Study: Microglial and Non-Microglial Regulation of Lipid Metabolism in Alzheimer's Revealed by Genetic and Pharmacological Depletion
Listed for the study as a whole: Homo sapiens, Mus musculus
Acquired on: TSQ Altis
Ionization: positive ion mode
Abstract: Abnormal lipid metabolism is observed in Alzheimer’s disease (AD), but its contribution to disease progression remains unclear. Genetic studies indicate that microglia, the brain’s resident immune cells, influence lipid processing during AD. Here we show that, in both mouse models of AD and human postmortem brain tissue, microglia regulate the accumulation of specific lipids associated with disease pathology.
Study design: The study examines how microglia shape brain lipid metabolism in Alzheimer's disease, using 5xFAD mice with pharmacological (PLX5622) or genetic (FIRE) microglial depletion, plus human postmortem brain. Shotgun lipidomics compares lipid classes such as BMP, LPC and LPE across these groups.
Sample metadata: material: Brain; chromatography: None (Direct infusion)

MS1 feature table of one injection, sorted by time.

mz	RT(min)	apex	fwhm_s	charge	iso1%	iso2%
639.1	5.47	3.1e5	21	-	-	-
957.6	5.47	2.9e5	40	-	-	-
659.9	5.47	2.6e5	9	-	-	-
703.9	5.47	2.1e5	6	-	-	-
612.2	5.47	2.1e5	19	-	-	-
990.0	5.47	2.0e5	26	-	-	-
927.6	5.48	3.1e5	11	-	-	-
633.0	5.48	2.7e5	7	-	-	-
619.2	5.48	2.6e5	15	-	-	-
705.5	5.48	2.5e5	16	-	-	-
673.3	5.48	2.4e5	31	-	-	-
989.7	5.48	2.0e5	15	-	-	-
965.2	5.48	2.0e5	7	-	-	-
656.4	5.50	3.3e5	42	-	-	-
711.7	5.50	3.2e5	10	-	-	-
686.8	5.50	3.0e5	10	-	-	-
883.5	5.50	2.9e5	45	-	-	-
730.1	5.50	2.9e5	14	-	-	-
962.9	5.50	2.4e5	4	-	-	-
726.8	5.50	2.4e5	6	-	-	-
956.8	5.50	2.2e5	10	-	-	-
993.0	5.50	1.7e5	5	-	-	-
638.0	5.51	2.5e5	14	-	-	-
634.8	5.51	2.0e5	9	-	-	-
967.1	5.51	1.8e5	7	-	-	-
673.5	5.52	3.3e5	9	-	-	-
870.6	5.52	3.0e5	6	-	-	-
892.0	5.52	2.8e5	9	-	-	-
660.5	5.52	2.8e5	30	-	-	-
894.5	5.52	2.8e5	23	-	-	-
717.6	5.52	2.4e5	17	-	-	-
972.4	5.52	2.3e5	50	-	-	-
671.6	5.52	2.2e5	7	-	-	-
686.1	5.52	2.0e5	5	-	-	-
662.6	5.54	2.8e5	18	-	-	-
600.7	5.54	2.1e5	6	-	-	-
937.6	5.54	2.0e5	7	-	-	-
652.9	5.54	2.0e5	9	-	-	-
964.7	5.54	1.7e5	3	-	-	-
641.4	5.55	3.3e5	27	-	-	-
